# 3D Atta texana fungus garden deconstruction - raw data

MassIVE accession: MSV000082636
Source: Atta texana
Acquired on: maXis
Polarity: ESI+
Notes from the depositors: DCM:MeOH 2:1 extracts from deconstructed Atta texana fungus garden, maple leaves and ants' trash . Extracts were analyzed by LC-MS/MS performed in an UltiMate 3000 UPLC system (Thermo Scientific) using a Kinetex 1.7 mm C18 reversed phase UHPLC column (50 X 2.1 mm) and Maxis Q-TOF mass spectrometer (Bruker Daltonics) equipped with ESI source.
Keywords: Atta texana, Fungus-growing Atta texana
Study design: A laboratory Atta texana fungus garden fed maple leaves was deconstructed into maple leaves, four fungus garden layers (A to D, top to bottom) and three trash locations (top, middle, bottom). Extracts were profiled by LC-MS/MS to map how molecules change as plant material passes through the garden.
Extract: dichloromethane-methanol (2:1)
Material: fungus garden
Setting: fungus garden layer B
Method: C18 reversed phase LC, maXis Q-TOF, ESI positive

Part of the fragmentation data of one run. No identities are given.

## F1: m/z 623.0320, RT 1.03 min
{"mz": [289.945,291.941,331.954,333.951,351.961,393.971,413.979,415.972,455.987,457.984,475.995,477.990,478.991,540.006,541.010,558.016,623.031],
 "RelativeIntensity": [6,5,12,4,6,17,10,12,18,6,18,34,4,91,8,29,100]}

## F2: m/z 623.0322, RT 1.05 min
{"mz": [269.937,287.948,289.943,290.927,331.953,351.961,353.955,393.970,395.966,413.977,415.972,455.987,457.987,475.993,477.989,478.992,540.006,541.010,558.018,623.032],
 "RelativeIntensity": [5,4,7,4,9,7,4,20,4,11,13,18,4,19,37,4,93,11,28,100]}

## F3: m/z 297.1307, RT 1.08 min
{"mz": [119.052,120.082,129.068,133.099,136.074,137.117,149.058,154.044,166.088,169.043,187.101,193.042,203.084,231.115,235.069,235.148,243.974,278.142,279.117,295.117,295.146,297.133],
 "RelativeIntensity": [10,40,6,6,22,6,7,6,10,6,7,6,6,12,6,7,6,6,6,9,9,100]}

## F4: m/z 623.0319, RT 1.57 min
{"mz": [269.937,289.945,291.941,331.953,333.950,351.960,353.957,373.965,393.971,395.967,413.977,415.973,455.988,457.985,475.995,477.990,478.989,540.007,541.011,558.018,623.032],
 "RelativeIntensity": [6,8,4,11,4,9,4,5,26,4,15,15,21,7,23,40,5,100,13,35,89]}

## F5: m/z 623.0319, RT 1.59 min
{"mz": [269.937,289.943,290.929,331.953,351.958,353.955,373.964,393.970,395.964,413.977,415.973,455.987,457.984,475.993,477.989,478.984,540.006,541.007,558.017,559.023,623.032],
 "RelativeIntensity": [4,9,4,12,9,4,5,23,4,14,15,22,6,24,40,5,100,12,34,5,84]}

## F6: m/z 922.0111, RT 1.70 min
{"mz": [188.030,246.088,268.060,279.050,295.113,299.108,310.131,319.056,323.109,408.005,426.235,436.995,526.890,535.900,607.027,643.093,665.073,668.200,679.168,716.180,743.096,922.006],
 "RelativeIntensity": [7,5,5,5,8,5,6,7,10,6,7,6,6,6,5,8,5,5,5,5,5,100]}

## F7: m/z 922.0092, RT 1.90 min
{"mz": [142.956,155.043,167.066,222.080,263.159,286.082,287.058,299.143,387.138,509.162,524.736,566.177,575.087,613.554,622.029,646.246,664.990,677.989,692.134,922.009],
 "RelativeIntensity": [6,5,6,7,5,5,6,6,6,6,6,6,6,7,12,7,5,7,7,100]}

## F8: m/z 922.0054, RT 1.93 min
{"mz": [275.078,290.081,298.104,305.122,309.952,317.129,351.081,427.003,437.038,486.216,507.153,521.987,568.079,585.563,621.156,622.036,630.256,664.130,789.995,922.009],
 "RelativeIntensity": [6,7,7,9,6,7,7,6,6,8,6,6,6,6,7,14,6,8,8,100]}

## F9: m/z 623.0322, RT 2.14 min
{"mz": [269.937,287.947,289.944,290.927,291.938,331.954,351.960,353.955,373.965,393.971,413.977,415.972,455.987,457.985,475.993,477.989,478.988,540.006,541.009,558.016,559.020,623.031],
 "RelativeIntensity": [5,5,8,5,5,12,9,5,4,25,16,15,22,7,23,39,6,100,12,35,5,91]}

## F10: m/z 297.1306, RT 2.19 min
{"mz": [95.052,98.974,108.053,122.054,132.085,147.080,157.060,175.080,177.128,181.089,218.076,221.119,235.094,235.127,237.113,249.109,267.110,277.114,279.125,281.136,295.113,297.130],
 "RelativeIntensity": [7,6,6,6,6,10,7,11,6,7,9,8,8,7,11,6,7,6,6,11,13,100]}

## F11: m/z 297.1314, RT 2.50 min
{"mz": [105.069,115.055,119.083,120.083,134.098,135.081,146.108,147.078,151.076,166.060,169.102,175.079,175.110,192.079,207.103,251.146,265.097,277.107,279.120,279.156,295.115,297.134],
 "RelativeIntensity": [12,10,12,17,12,9,11,11,14,11,13,12,11,16,18,10,13,12,16,11,11,100]}

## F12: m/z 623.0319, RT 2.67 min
{"mz": [289.944,331.953,351.959,353.956,393.970,395.966,413.977,415.973,455.986,457.983,475.993,477.989,478.988,540.005,541.009,558.017,623.032],
 "RelativeIntensity": [6,9,8,5,22,4,13,15,19,6,22,39,4,100,12,33,98]}

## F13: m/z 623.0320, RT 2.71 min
{"mz": [269.936,289.943,290.926,331.954,333.949,351.960,353.957,373.964,391.975,393.971,413.977,415.973,455.988,457.984,475.994,477.989,478.987,540.006,541.009,558.017,559.018,623.032],
 "RelativeIntensity": [5,6,4,11,5,7,5,5,4,21,13,14,19,6,21,41,5,100,12,33,4,92]}

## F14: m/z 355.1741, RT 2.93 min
{"mz": [107.089,121.066,121.100,123.079,133.104,135.081,138.093,139.075,145.098,151.078,174.096,181.052,201.092,205.119,207.112,273.118,311.119,337.160,339.161,353.158,353.193,355.174],
 "RelativeIntensity": [12,18,13,11,10,11,11,18,16,20,10,14,11,14,10,12,10,15,11,59,68,100]}

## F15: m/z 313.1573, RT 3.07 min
{"mz": [103.052,105.068,111.084,113.037,120.081,121.085,123.079,163.071,165.091,183.123,187.112,203.102,217.129,277.157,296.163,311.146,311.182],
 "RelativeIntensity": [10,4,6,6,100,13,4,5,5,4,6,4,4,8,4,12,79]}

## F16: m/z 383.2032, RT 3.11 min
{"mz": [111.081,145.103,159.119,173.094,175.076,177.094,205.119,208.097,217.124,221.120,222.114,223.091,241.116,243.063,253.121,337.159,363.181,365.158,365.188,366.187,381.187,383.202],
 "RelativeIntensity": [5,6,10,6,7,7,9,10,5,7,6,6,6,6,6,6,8,9,11,5,100,81]}

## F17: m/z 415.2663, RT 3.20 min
{"mz": [137.095,149.062,151.083,157.138,163.110,169.051,169.106,185.128,189.124,191.107,195.101,198.147,223.117,303.147,335.267,347.183,353.266,354.275,413.174,413.211,413.249,415.265],
 "RelativeIntensity": [19,15,14,16,15,15,15,27,21,15,15,14,14,14,14,17,100,21,20,28,41,65]}

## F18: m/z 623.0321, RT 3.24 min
{"mz": [287.946,289.943,290.925,291.938,331.955,351.959,353.955,373.964,393.970,413.978,415.973,455.987,457.984,475.993,477.989,478.988,540.006,541.008,558.016,559.022,623.033],
 "RelativeIntensity": [4,8,4,5,13,9,5,4,23,15,12,20,6,23,40,4,100,13,31,4,93]}

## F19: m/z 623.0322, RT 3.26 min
{"mz": [287.949,289.944,290.928,291.937,331.955,333.950,351.960,353.956,373.962,393.970,395.967,413.977,415.972,455.987,457.980,475.993,477.989,478.986,540.006,541.010,558.016,623.031],
 "RelativeIntensity": [5,6,4,4,12,4,10,4,5,25,5,15,15,18,6,23,40,5,100,10,32,87]}

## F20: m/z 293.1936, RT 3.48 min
{"mz": [156.137,193.074,194.084,207.091,212.095,230.105,231.109,239.107,248.116,249.121,253.122,257.116,275.127],
 "RelativeIntensity": [4,4,9,5,11,92,5,6,100,13,5,35,6]}

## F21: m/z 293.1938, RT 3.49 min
{"mz": [107.086,121.094,145.106,161.091,175.076,193.078,193.120,194.089,212.093,230.106,231.105,232.104,234.097,239.105,248.116,249.121,253.125,257.118,271.121,274.134,275.137],
 "RelativeIntensity": [4,4,4,5,5,6,8,6,17,94,7,5,5,7,100,8,7,27,5,6,10]}

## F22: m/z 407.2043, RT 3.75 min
{"mz": [135.083,137.095,137.137,149.066,155.109,171.113,177.091,183.080,183.113,187.145,195.100,215.143,223.096,227.108,267.132,290.210,389.193,390.195,391.209,405.186,405.248,407.203],
 "RelativeIntensity": [11,13,11,14,13,16,12,11,12,11,13,14,12,11,12,14,11,15,13,27,12,100]}

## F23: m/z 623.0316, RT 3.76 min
{"mz": [269.937,287.947,289.943,331.954,333.950,351.959,353.956,393.971,413.977,415.972,455.987,457.984,475.994,477.989,540.005,541.008,558.016,559.019,623.030],
 "RelativeIntensity": [5,4,6,11,5,7,5,22,15,12,21,8,23,41,100,10,35,4,95]}

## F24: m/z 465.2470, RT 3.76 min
{"mz": [97.065,119.086,123.121,139.074,145.097,147.115,157.102,159.083,159.118,160.080,160.115,163.109,191.149,225.111,249.141,277.153,421.239,447.192,447.235,449.228,463.233,465.244],
 "RelativeIntensity": [18,22,11,11,12,19,13,12,20,13,12,15,11,13,11,12,11,16,18,15,32,100]}

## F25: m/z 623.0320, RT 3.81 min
{"mz": [125.991,269.937,289.943,290.928,291.940,331.953,351.960,353.957,373.964,393.970,395.966,413.977,415.972,455.987,457.984,475.994,477.989,478.984,540.006,541.009,558.018,623.031],
 "RelativeIntensity": [5,4,8,4,5,11,10,6,5,22,5,18,16,20,8,23,38,5,99,11,35,100]}

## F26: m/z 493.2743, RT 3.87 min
{"mz": [121.103,133.100,135.079,139.076,145.099,151.079,163.071,163.114,177.088,185.099,197.129,199.145,215.105,221.107,225.127,295.166,387.169,475.228,475.267,491.225,491.258,493.269],
 "RelativeIntensity": [17,29,19,22,16,17,16,19,17,16,27,17,17,15,19,25,18,22,21,24,41,100]}

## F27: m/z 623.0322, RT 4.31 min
{"mz": [287.947,289.944,290.927,331.954,333.950,351.961,353.958,373.966,393.971,395.966,413.976,415.974,455.988,457.984,475.993,477.989,478.986,540.006,541.008,558.017,559.018,623.032],
 "RelativeIntensity": [5,8,4,12,4,10,4,5,26,5,15,16,20,8,25,45,5,100,14,37,5,95]}

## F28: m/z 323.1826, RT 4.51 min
{"mz": [107.087,109.069,109.105,110.061,117.070,119.081,121.065,121.098,122.109,131.088,162.092,164.107,171.111,188.970,197.126,204.136,213.087,225.072,232.182,263.147,321.168,323.183],
 "RelativeIntensity": [8,10,16,8,11,9,13,10,11,14,13,10,9,9,14,11,8,11,8,8,9,100]}

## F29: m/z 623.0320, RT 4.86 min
{"mz": [289.943,290.927,331.954,333.947,351.960,353.954,373.963,393.970,395.968,413.976,415.973,455.988,457.985,475.993,477.990,478.987,540.007,541.007,558.016,559.019,623.031],
 "RelativeIntensity": [8,5,13,4,8,6,6,24,4,14,15,22,7,23,41,4,100,11,35,5,93]}

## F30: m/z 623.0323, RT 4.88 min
{"mz": [287.948,289.944,291.938,329.958,331.953,333.949,351.960,353.957,373.961,393.971,413.977,415.973,455.987,457.983,475.994,477.990,478.989,540.006,541.009,558.017,623.032],
 "RelativeIntensity": [4,9,5,4,11,4,9,5,4,22,17,16,21,6,24,40,4,100,11,32,93]}

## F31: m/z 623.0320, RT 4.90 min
{"mz": [287.946,289.944,291.940,329.956,331.954,333.951,351.959,353.955,373.962,393.969,395.966,413.976,415.971,455.986,457.982,475.992,477.989,540.005,541.009,558.016,559.021,623.030],
 "RelativeIntensity": [4,8,5,4,11,4,9,6,5,20,5,14,15,20,7,21,41,100,12,32,4,85]}

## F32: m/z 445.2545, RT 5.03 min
{"mz": [105.071,106.076,107.084,143.084,151.111,161.131,188.143,189.147,206.154,209.134,233.118],
 "RelativeIntensity": [19,5,5,5,6,9,100,11,5,5,5]}

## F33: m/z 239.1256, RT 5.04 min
{"mz": [97.013,117.074,119.083,121.082,136.112,148.073,150.130,176.105,177.171,178.123,179.125,207.055],
 "RelativeIntensity": [4,4,8,5,11,13,9,5,4,100,23,4]}

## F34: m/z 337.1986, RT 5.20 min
{"mz": [95.087,109.100,145.073,147.075,161.072,173.027,175.153,207.125,209.114,216.114,224.126,225.131,237.145,243.057,258.093,260.157,262.189,273.189,293.147,335.185,335.216,337.200],
 "RelativeIntensity": [13,12,8,5,5,5,5,8,5,5,7,7,5,7,5,6,5,6,5,6,26,100]}

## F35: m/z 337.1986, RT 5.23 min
{"mz": [107.088,109.100,128.058,131.086,133.064,139.115,157.101,165.061,197.137,201.160,203.146,212.145,224.131,243.129,245.193,248.244,259.074,263.211,271.211,317.246,335.217,337.199],
 "RelativeIntensity": [6,7,8,15,9,13,12,6,13,10,7,6,7,7,7,6,7,6,7,7,24,100]}

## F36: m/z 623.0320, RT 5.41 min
{"mz": [240.174,269.937,287.947,289.944,331.954,351.960,353.956,393.970,395.966,413.976,415.973,455.986,457.981,475.994,477.990,478.990,540.006,541.009,558.017,559.020,562.262,623.032],
 "RelativeIntensity": [8,6,5,6,13,8,5,24,5,15,13,23,6,25,38,5,99,12,34,5,11,100]}

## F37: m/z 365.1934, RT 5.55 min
{"mz": [95.087,119.089,137.068,145.095,161.136,163.109,177.073,179.104,180.138,195.134,201.169,206.028,261.223,263.077,269.110,304.155,307.124,307.158,309.109,326.147,363.213,365.194],
 "RelativeIntensity": [4,3,3,3,4,3,4,3,4,5,4,3,3,3,3,6,3,3,3,4,10,100]}

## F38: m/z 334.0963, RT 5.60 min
{"mz": [105.035,149.060,150.062],
 "RelativeIntensity": [17,100,13]}

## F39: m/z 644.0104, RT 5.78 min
{"mz": [95.087,179.068,189.156,191.114,205.124,205.167,225.066,246.978,314.307,331.188,332.179,332.320,333.162,333.202,334.205,337.203,338.211,347.183,420.185,563.212,642.258,644.008],
 "RelativeIntensity": [14,8,8,8,10,8,10,8,8,9,11,19,12,100,26,21,12,13,7,11,8,15]}

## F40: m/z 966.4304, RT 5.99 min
{"mz": [165.060,167.053,173.137,214.160,219.138,247.139,287.159,287.201,344.235,405.265,464.283,513.312,545.400,546.278,635.291,786.376,846.389,847.401,906.410,907.419,908.432,966.431],
 "RelativeIntensity": [3,3,3,3,5,4,3,3,6,3,7,4,3,4,4,4,12,7,27,23,6,100]}

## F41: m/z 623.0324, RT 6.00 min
{"mz": [269.938,287.945,289.943,291.940,329.958,331.953,351.962,353.956,393.971,395.965,413.977,415.971,455.987,457.982,475.994,477.989,478.991,540.006,541.008,558.017,623.032],
 "RelativeIntensity": [5,5,7,5,4,12,7,5,22,5,16,12,20,7,23,40,6,100,13,35,93]}

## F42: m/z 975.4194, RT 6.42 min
{"mz": [95.087,143.087,153.097,167.084,183.118,185.134,191.107,202.064,207.116,413.243,427.277,431.262,459.354,473.265,478.274,499.303,529.294,533.361,855.376,915.390,916.392,975.422],
 "RelativeIntensity": [6,4,4,6,4,4,4,5,6,5,4,4,4,8,5,5,5,5,8,23,13,100]}

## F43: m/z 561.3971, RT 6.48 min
{"mz": [149.130,151.110,163.154,164.113,181.090,199.096,227.128,235.125,239.124,265.102,266.174,267.118,319.232,327.105,351.156,402.292,443.170,452.289,502.363,505.278,559.387,561.396],
 "RelativeIntensity": [2,2,3,2,2,2,2,3,2,2,2,2,2,2,2,2,2,2,2,2,2,100]}

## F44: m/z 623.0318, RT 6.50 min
{"mz": [287.947,289.943,290.929,331.952,333.950,351.960,353.956,373.964,393.971,395.964,413.978,415.972,455.988,457.983,475.993,477.990,478.988,540.007,541.011,558.017,559.017,623.032],
 "RelativeIntensity": [5,9,5,14,5,12,5,5,26,5,17,15,20,7,26,43,5,100,13,31,4,90]}

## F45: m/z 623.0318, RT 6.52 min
{"mz": [269.936,287.948,289.943,329.956,331.954,349.966,351.961,373.965,393.971,395.967,413.977,415.973,455.988,457.987,475.995,477.990,478.987,540.008,541.009,558.017,559.021,623.033],
 "RelativeIntensity": [5,5,7,5,12,4,10,5,24,4,17,16,19,7,25,39,6,100,12,32,5,94]}

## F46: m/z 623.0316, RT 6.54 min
{"mz": [287.945,289.943,329.959,331.955,333.948,351.960,353.955,393.970,395.969,413.975,415.972,455.986,457.984,475.994,477.989,540.006,541.007,558.017,623.032],
 "RelativeIntensity": [5,7,4,10,6,8,5,23,4,17,15,21,6,24,39,100,9,33,86]}

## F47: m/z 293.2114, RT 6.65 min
{"mz": [95.085,99.039,102.085,105.074,109.064,113.095,119.084,121.065,122.069,135.083,149.103,157.098,165.124,175.158,189.126,191.139,206.210,207.154,237.135,257.201,293.209],
 "RelativeIntensity": [5,5,5,5,7,6,6,13,3,4,6,4,4,4,3,5,4,5,5,4,100]}

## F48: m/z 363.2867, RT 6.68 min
{"mz": [106.042,129.071,147.046,157.106,165.089,170.133,172.119,186.970,240.269,249.040,260.206,363.285],
 "RelativeIntensity": [7,11,6,5,7,5,8,5,5,5,6,100]}

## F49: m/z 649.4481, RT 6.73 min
{"mz": [101.062,151.076,163.081,177.120,179.104,187.147,198.141,202.133,211.139,225.163,237.110,267.141,309.125,349.267,405.326,407.312,467.370,528.334,546.233,575.181,647.424,649.450],
 "RelativeIntensity": [2,2,2,2,2,2,2,2,2,2,2,2,2,2,2,2,4,2,3,2,4,100]}

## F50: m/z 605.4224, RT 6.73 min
{"mz": [107.084,109.099,149.101,153.082,182.998,195.096,200.110,213.164,223.107,252.049,295.205,301.230,335.210,366.157,428.242,453.245,546.254,549.217,549.246,586.438,603.364,605.422],
 "RelativeIntensity": [1,1,1,1,1,1,1,1,1,1,1,1,1,1,1,1,1,1,2,1,1,100]}

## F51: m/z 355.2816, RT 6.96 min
{"mz": [95.085,108.089,109.101,111.115,114.081,117.042,118.074,123.081,131.087,147.083,155.971,173.091,173.136,182.121,183.101,189.112,243.034,285.258,313.302,338.154,351.185,355.281],
 "RelativeIntensity": [4,5,8,4,5,5,6,5,9,5,5,5,4,8,11,4,5,6,4,5,4,100]}

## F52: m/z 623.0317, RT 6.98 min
{"mz": [289.945,329.957,331.953,349.961,351.960,353.956,393.970,395.967,413.976,415.972,455.987,457.981,475.993,477.989,478.986,540.006,541.008,558.017,559.020,606.270,607.254,623.032],
 "RelativeIntensity": [7,5,13,5,10,5,24,5,15,17,21,7,24,43,4,100,13,35,5,5,5,93]}

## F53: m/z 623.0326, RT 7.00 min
{"mz": [289.945,331.953,351.961,393.970,413.977,415.972,455.986,475.992,477.989,501.227,503.241,520.269,530.253,537.272,540.006,541.010,546.251,547.255,558.017,606.269,607.276,623.031],
 "RelativeIntensity": [7,13,12,23,14,15,20,25,45,11,9,8,16,9,100,12,17,13,35,45,18,97]}

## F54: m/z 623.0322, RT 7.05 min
{"mz": [287.947,289.943,291.939,331.954,351.961,353.956,373.966,393.970,413.977,415.974,455.987,457.984,475.993,477.989,478.988,540.006,541.007,558.017,623.033],
 "RelativeIntensity": [4,7,5,10,9,6,5,24,15,11,21,8,24,39,5,100,14,34,94]}

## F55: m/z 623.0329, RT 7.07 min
{"mz": [269.937,287.945,289.944,290.928,291.937,329.959,331.953,349.964,351.959,393.971,413.977,415.972,455.986,457.985,475.994,477.989,478.988,540.007,541.007,558.017,559.019,623.032],
 "RelativeIntensity": [5,4,8,4,5,5,10,5,8,21,15,16,19,8,24,38,5,96,10,33,5,100]}

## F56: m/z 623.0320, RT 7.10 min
{"mz": [289.945,331.954,333.950,351.961,353.954,393.971,395.966,413.978,415.972,455.988,457.984,475.994,477.990,478.993,540.006,541.009,558.016,623.031],
 "RelativeIntensity": [5,11,5,8,4,17,5,9,14,18,6,23,37,4,100,12,30,96]}

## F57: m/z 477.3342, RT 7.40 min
{"mz": [95.088,137.059,143.091,149.132,157.099,159.126,165.090,166.087,173.098,173.134,187.146,207.034,229.162,251.045,269.185,314.246,315.231,319.201,335.266,355.220,475.382,477.338],
 "RelativeIntensity": [14,10,7,8,15,7,7,11,9,10,8,11,7,9,10,8,12,10,8,11,9,100]}

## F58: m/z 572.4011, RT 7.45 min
{"mz": [117.093,157.122,175.133,233.176,255.159,266.135,291.157,313.196,314.201,331.208,340.206,376.261,389.247,390.255,447.293,448.296,503.324,505.332,506.334,510.374,563.379,570.380],
 "RelativeIntensity": [47,13,63,28,13,13,15,22,18,42,18,12,91,25,100,23,16,88,16,11,41,16]}

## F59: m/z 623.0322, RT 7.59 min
{"mz": [269.936,289.943,331.954,333.952,351.959,353.954,373.962,393.969,413.975,415.972,455.989,457.983,475.992,477.988,478.984,536.240,540.005,541.008,558.014,623.031],
 "RelativeIntensity": [5,7,14,5,9,5,4,23,15,13,14,8,20,39,6,5,100,13,31,98]}

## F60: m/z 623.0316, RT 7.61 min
{"mz": [287.945,289.944,311.946,331.953,351.960,353.960,393.970,413.978,415.974,455.988,457.982,475.992,477.989,478.990,540.005,541.007,558.016,623.032],
 "RelativeIntensity": [5,8,5,12,8,5,21,14,14,17,6,23,37,5,98,11,29,100]}

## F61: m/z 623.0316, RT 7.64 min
{"mz": [289.943,331.952,351.959,353.955,373.964,393.971,413.976,415.970,455.987,475.993,477.989,478.988,540.006,541.009,558.015,621.270,623.031],
 "RelativeIntensity": [4,11,8,4,4,24,15,13,20,19,40,5,93,10,28,4,100]}

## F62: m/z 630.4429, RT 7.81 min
{"mz": [115.076,117.090,175.133,233.173,242.106,308.147,313.196,331.206,335.215,354.233,389.248,390.250,447.293,448.298,460.275,505.339,506.343,526.372,563.373,564.391,572.389,621.425],
 "RelativeIntensity": [30,54,52,42,27,16,36,23,27,18,100,23,80,24,16,69,17,30,39,17,23,19]}

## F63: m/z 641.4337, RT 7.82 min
{"mz": [115.074,117.094,157.099,175.133,186.124,233.175,251.140,269.147,313.198,331.212,363.258,389.248,423.281,447.295,448.285,505.335,506.337,563.382,638.258,639.282,639.455,641.436],
 "RelativeIntensity": [7,11,7,12,14,19,17,7,13,9,9,22,20,22,8,22,14,9,8,8,8,100]}
